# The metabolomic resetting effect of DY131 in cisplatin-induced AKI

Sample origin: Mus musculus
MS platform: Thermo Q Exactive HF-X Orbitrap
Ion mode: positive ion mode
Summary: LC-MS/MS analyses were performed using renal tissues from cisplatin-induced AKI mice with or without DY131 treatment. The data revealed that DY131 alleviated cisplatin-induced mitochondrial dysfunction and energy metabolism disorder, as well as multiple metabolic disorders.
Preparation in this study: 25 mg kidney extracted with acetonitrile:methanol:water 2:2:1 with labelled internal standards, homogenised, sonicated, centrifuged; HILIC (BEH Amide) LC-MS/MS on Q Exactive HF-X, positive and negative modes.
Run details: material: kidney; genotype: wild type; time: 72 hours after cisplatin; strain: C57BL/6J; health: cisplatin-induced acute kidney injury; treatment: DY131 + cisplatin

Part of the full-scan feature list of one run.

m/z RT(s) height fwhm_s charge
152.1 252 1.5e6 4 -
220.1 252 4.2e5 4 -
158.1 253 8.6e5 15 -
111.1 254 8.1e5 49 -
284.1 255 6.5e5 12 -
134.0 255 5.4e5 11 -
159.0 255 4.3e5 20 -
144.1 259 1.5e6 21 1
112.1 261 7.5e6 26 1
244.1 261 9.0e5 4 1
546.3 261 7.9e5 4 1
361.3 264 1.7e6 5 1
188.1 264 5.8e5 4 -
621.3 264 3.9e5 5 1
122.1 265 6.5e5 17 -
127.1 268 4.4e6 12 -
526.3 268 9.6e5 5 1
123.1 268 8.2e5 73 -
246.2 268 1.7e6 5 1
99.1 269 5.8e5 22 -
104.1 271 6.6e5 3 -
583.3 273 6.3e5 4 1
341.3 273 5.3e5 4 1
601.3 273 4.0e5 4 1
738.1 275 3.9e5 14 -
782.1 278 4.6e5 12 -
90.1 278 4.6e5 7 -
767.5 278 4.3e5 14 -
231.1 278 4.3e5 8 -
89.0 279 1.8e6 11 -
232.2 282 4.4e6 5 1
796.8 283 4.5e5 14 -
767.1 283 4.0e5 13 -
781.8 284 4.6e5 11 1
796.5 284 4.2e5 12 1
166.1 285 2.2e7 6 1
120.1 285 1.3e7 6 1
103.1 285 1.0e6 6 -
251.1 285 7.8e5 6 -
811.5 285 5.1e5 11 1
811.1 285 4.2e5 12 1
825.8 285 3.9e5 9 -
152.1 286 1.1e7 4 1
284.1 286 6.2e6 5 1
188.1 286 1.9e6 4 1
205.1 286 1.5e6 4 -
193.0 286 4.3e5 21 1
220.1 287 9.6e5 5 -
306.1 287 9.6e5 5 -
322.1 287 9.6e5 4 -
130.1 287 4.0e5 13 -
132.1 288 3.5e7 5 1
86.1 288 5.6e6 5 -
135.1 288 1.6e6 5 -
173.1 288 4.5e5 5 -
207.2 290 7.9e6 4 1
103.8 290 1.1e6 5 -
104.4 290 1.1e6 7 -
104.1 291 4.5e8 6 1
118.1 294 1.2e8 5 1
221.2 294 1.8e7 5 1
235.2 294 3.3e6 4 1
127.1 294 6.6e5 5 -
140.1 295 1.2e6 5 -
156.0 295 6.5e5 6 -
257.1 295 5.6e5 5 -
199.1 296 5.7e5 5 -
132.1 299 1.9e7 6 1
86.1 299 5.1e6 6 1
218.1 303 5.2e6 4 1
181.0 303 4.6e6 23 -
165.1 303 9.5e5 23 -
222.1 305 1.4e6 23 1
130.1 305 1.3e6 16 1
282.1 305 1.2e6 5 1
136.1 308 3.9e6 12 -
150.1 309 7.3e6 6 1
105.1 309 2.1e6 3 -
133.0 309 1.4e6 6 1
102.1 314 8.4e6 5 1
162.1 314 6.9e6 7 1
116.1 314 5.0e5 8 -
84.0 314 4.6e5 8 -
120.1 315 5.9e7 6 1
246.0 316 4.7e5 7 -
176.2 316 4.1e5 5 -
126.0 317 2.7e8 5 1
143.0 317 4.9e6 5 -
518.1 317 5.8e5 3 -
167.0 318 2.7e7 5 1
251.0 318 2.1e7 5 1
137.1 318 6.8e6 5 1
501.1 318 4.3e6 4 1
626.1 318 3.2e6 5 1
108.0 318 2.2e6 5 -
376.1 318 1.8e6 5 -
751.1 318 1.3e6 4 -
876.1 318 1.3e6 5 1
276.1 318 1.1e6 5 1
878.1 318 4.5e5 5 -
270.0 318 4.2e5 5 -
187.0 319 5.5e5 5 -
113.0 319 4.8e5 5 -
212.1 322 1.7e6 4 1
118.1 323 1.9e7 6 1
229.2 323 2.1e6 5 1
203.1 323 1.0e6 5 -
72.1 323 4.5e5 6 -
141.1 325 2.1e6 6 -
182.1 326 5.3e6 6 1
241.2 327 4.8e5 5 -
144.1 327 3.9e5 5 -
204.1 328 7.9e7 5 -
262.2 328 2.7e6 4 1
85.0 328 1.3e6 5 -
206.1 328 5.8e5 5 -
184.1 330 1.1e6 5 -
188.1 330 4.9e5 10 1
277.1 330 4.8e5 4 -
130.1 331 2.0e6 4 -
116.1 331 4.4e7 4 1
192.0 333 3.1e6 4 -
194.0 333 4.1e5 5 -
156.0 333 3.9e5 5 -
84.9 334 2.7e6 6 -
86.9 334 1.1e6 5 -
332.9 335 2.3e7 3 1
766.7 336 6.7e5 5 -
136.9 337 9.9e7 5 1
234.9 337 5.3e7 5 1
332.9 337 4.0e7 3 1
528.8 337 7.7e6 5 1
430.9 337 7.6e6 5 1
626.8 337 7.1e6 5 1
530.8 337 3.5e6 5 -
628.8 337 3.3e6 5 1
432.9 337 2.7e6 5 -
724.8 337 2.1e6 5 1
290.9 337 2.1e6 6 1
372.8 337 1.6e6 6 -
822.8 337 1.4e6 5 1
336.9 337 1.2e6 5 -
726.8 337 1.1e6 4 -
666.8 337 1.1e6 5 -
764.7 337 9.3e5 5 1
470.8 337 8.6e5 5 -
824.8 337 8.6e5 5 -
920.8 337 8.5e5 5 1
668.8 337 8.0e5 5 -
140.9 337 6.6e5 5 -
238.9 337 6.3e5 5 -
862.7 337 5.9e5 5 1
532.8 337 5.7e5 5 -
568.8 337 5.4e5 5 -
80.0 337 5.0e5 5 -
864.7 337 5.0e5 5 -
922.8 337 4.8e5 5 -
960.7 337 4.7e5 5 -
434.9 337 4.6e5 4 -
192.9 337 4.4e5 6 -
1018.7 337 4.1e5 4 -
962.7 337 4.1e5 5 1
176.9 338 1.9e7 8 1
96.9 338 1.0e6 9 -
374.8 338 6.1e5 5 -
94.9 339 6.5e6 10 -
102.1 341 9.4e5 11 -
120.1 342 5.3e6 12 1
286.1 342 8.3e5 5 1
248.1 342 1.4e7 4 1
104.1 342 5.5e6 12 -
218.1 344 2.4e6 5 -
181.0 345 1.2e6 30 -
204.1 345 4.3e5 7 -
118.1 347 6.5e5 29 -
205.1 349 1.8e6 4 1
76.1 350 3.3e6 3 1
230.1 350 9.6e5 4 1
151.1 351 5.1e6 5 1
76.1 352 4.0e6 4 1
160.2 352 1.5e6 5 1
85.1 353 2.5e6 5 -
245.1 354 6.0e6 4 1
283.1 354 1.8e6 5 1
184.1 354 1.6e6 5 1
201.1 354 8.1e5 4 1
148.0 354 4.2e5 13 -
187.1 356 1.1e6 4 1
126.1 357 2.1e6 7 -
132.1 357 5.9e5 6 1
109.1 357 5.2e5 7 -
130.1 359 6.4e5 29 -
160.1 359 4.0e5 13 -
110.0 363 1.3e6 5 -
90.0 365 2.3e6 4 -
198.1 365 5.9e5 8 -
111.1 365 4.7e5 15 -
174.1 365 4.7e5 11 -
260.1 366 9.3e5 3 -
90.1 367 1.5e7 3 1
265.1 367 2.2e6 5 -
247.1 367 1.7e6 4 -
122.1 367 1.5e6 5 -
192.1 367 6.8e5 5 -
144.0 368 4.9e5 6 -
132.1 369 2.0e8 4 1
263.1 369 7.8e6 5 -
114.1 369 1.1e6 5 -
154.1 370 5.8e7 4 1
176.0 370 2.9e7 4 1
136.0 370 2.2e7 4 1
285.1 370 3.1e6 4 -
216.0 370 1.9e6 4 -
282.0 370 9.7e5 5 -
170.0 370 9.6e5 7 -
195.1 370 8.0e5 5 -
322.0 370 5.5e5 4 -
258.0 371 3.8e6 4 -
340.0 371 2.3e6 4 -
298.0 371 1.1e6 4 -
446.0 371 4.3e5 5 -
105.0 372 5.6e7 4 1
269.0 372 4.8e7 4 1
187.0 372 4.4e7 4 1
129.0 372 3.1e7 5 -
146.0 372 1.1e7 4 1
351.0 372 9.4e6 4 1
293.0 372 8.0e6 4 -
433.0 372 7.4e6 4 -
227.0 372 7.3e6 4 1
515.0 372 3.9e6 4 -
375.0 372 3.3e6 4 1
457.0 372 2.3e6 4 -
250.9 372 2.3e6 5 -
539.0 372 2.2e6 4 -
266.1 372 2.1e6 4 -
200.1 372 1.6e6 3 -
597.0 372 1.4e6 4 -
316.9 372 1.2e6 5 -
333.0 372 1.1e6 4 -
398.9 372 1.1e6 4 -
480.9 372 8.1e5 4 -
562.9 372 7.3e5 4 -
415.0 372 7.2e5 4 -
497.0 372 6.8e5 4 -
211.0 372 4.4e5 4 -
184.1 373 2.5e7 4 -
234.9 374 9.1e5 5 -
168.9 374 7.3e5 5 -
274.9 374 7.2e5 5 -
162.1 374 1.5e8 5 1
102.1 374 6.2e5 7 -
261.1 375 4.6e5 4 -
118.1 376 3.2e6 5 -
204.1 376 5.0e5 3 -
120.1 377 2.3e6 10 -
132.1 378 1.2e7 8 -
146.1 379 1.6e6 5 -
144.1 379 7.9e5 4 -
407.2 380 5.0e5 4 1
129.1 382 4.2e6 4 -
83.1 382 3.9e5 5 -
117.1 384 1.6e7 5 -
99.1 384 2.1e6 5 1
244.1 385 4.4e5 4 -
256.1 385 4.1e5 7 -
174.1 385 4.1e5 25 -
90.1 386 3.2e6 3 -
123.1 387 2.6e6 9 -
255.1 387 1.3e6 7 -
148.0 389 1.7e6 7 -
241.1 389 1.5e6 4 1
229.2 389 1.4e6 5 1
263.1 389 8.3e5 5 1
91.1 389 4.7e5 23 -
136.1 390 2.9e6 28 -
393.2 390 1.1e6 5 1
111.1 390 4.8e5 28 -
217.1 390 1.0e6 5 1
260.1 390 3.9e5 8 -
104.1 392 9.1e6 5 1
86.1 392 2.0e6 5 -
87.0 392 1.9e6 5 -
316.2 394 7.3e5 5 1
258.1 394 4.8e5 4 -
110.1 394 4.0e5 5 -
147.1 395 3.6e7 6 1
130.0 395 2.1e7 6 1
84.0 395 4.0e6 6 1
169.1 395 3.1e6 6 -
171.1 395 2.2e6 6 1
185.0 395 9.8e5 6 -
101.1 395 7.2e5 7 -
191.0 395 5.8e5 7 -
283.1 396 2.2e6 5 1
244.1 396 2.0e6 5 1
261.1 396 1.8e6 5 1
299.1 396 1.4e6 5 -
220.1 396 6.0e5 5 -
236.1 396 4.2e5 5 1
199.0 397 4.8e5 4 -
146.1 398 2.2e7 5 -
106.0 399 1.0e6 6 -
228.1 399 4.6e5 15 -
176.1 400 1.9e6 4 1
133.1 401 2.1e6 6 -
304.2 402 8.8e6 4 1
170.1 403 2.2e6 5 -
371.1 403 5.5e5 4 -
190.1 404 4.9e5 5 -
160.1 404 1.1e8 4 1
258.1 406 3.3e8 5 1
515.2 406 3.2e7 3 1
104.1 406 9.8e6 5 1
184.1 406 3.9e6 5 -
772.3 406 1.8e6 4 -
125.0 406 1.1e6 5 -
794.3 406 1.0e6 5 1
257.0 406 5.5e5 6 -
99.0 406 4.2e5 5 -
166.0 406 3.9e5 6 -
283.0 407 5.7e5 7 -
483.2 407 4.9e5 5 -
280.1 408 8.4e6 6 1
226.1 408 6.1e6 6 1
537.2 408 3.4e6 6 1
336.1 408 7.7e5 7 -
362.1 408 4.9e5 5 -
296.1 409 2.7e6 7 1
189.1 409 1.1e6 4 1
195.1 409 7.8e5 4 -
221.0 409 5.3e5 7 -
302.2 410 1.3e6 3 1
288.1 410 5.4e5 3 -
147.1 411 2.4e6 6 -
203.1 411 2.1e6 3 1
334.2 411 2.0e6 4 -
244.1 411 1.5e6 4 1
132.1 411 7.4e5 24 -
248.1 412 4.0e6 4 -
216.1 414 1.7e7 4 1
255.1 414 2.3e6 4 1
332.2 414 1.3e6 4 -
238.0 414 1.1e6 5 -
176.1 414 9.3e5 6 -
198.1 414 7.5e5 4 -
304.2 414 6.5e5 4 -
431.1 414 6.0e5 4 -
159.1 414 5.4e5 6 -
186.1 415 5.9e5 4 -
290.2 416 2.2e7 4 1
148.1 418 1.3e8 5 1
130.0 418 2.5e7 5 1
84.0 418 1.5e7 4 1
102.1 418 6.5e6 5 1
171.1 418 2.3e6 5 1
154.1 418 9.8e5 5 -
786.2 419 1.1e6 5 1
170.1 421 1.3e7 42 -
262.1 421 1.6e6 4 -
276.1 422 1.1e7 4 1
175.1 422 1.1e6 5 -
174.1 424 1.4e6 5 -
334.2 425 7.9e6 4 1
124.1 426 2.1e6 41 -
134.0 427 2.0e6 7 1
176.1 427 1.4e6 4 1
252.1 428 6.9e5 10 1
242.1 429 7.5e6 5 1
219.1 429 1.2e6 4 1
384.1 429 1.1e6 4 1
162.1 430 2.4e6 5 1
222.1 430 7.7e5 4 -
299.1 430 5.1e5 4 1
144.1 430 5.1e5 5 -
320.2 430 4.8e5 4 1
306.2 431 1.2e7 4 1
470.0 432 9.7e5 4 1
156.1 434 5.5e6 30 1
110.1 434 1.3e6 22 -
241.1 434 1.0e6 5 -
229.1 434 4.5e5 29 -
200.0 435 4.3e5 4 1
245.1 436 8.1e5 4 1
350.2 437 6.1e6 3 1
261.1 437 2.6e6 4 1
205.1 442 1.4e7 5 1
130.0 442 1.2e6 7 1
142.0 442 4.2e5 5 -
229.1 443 2.1e6 5 1
347.2 443 7.9e5 4 -
188.1 443 7.4e5 5 1
560.1 444 1.9e6 4 1
182.1 445 5.3e5 8 -
562.1 447 4.5e5 5 1
348.1 449 1.7e7 7 1
351.2 450 6.8e5 6 1
426.0 450 4.4e5 6 -
136.1 451 3.8e6 57 -
347.2 451 1.1e6 4 -
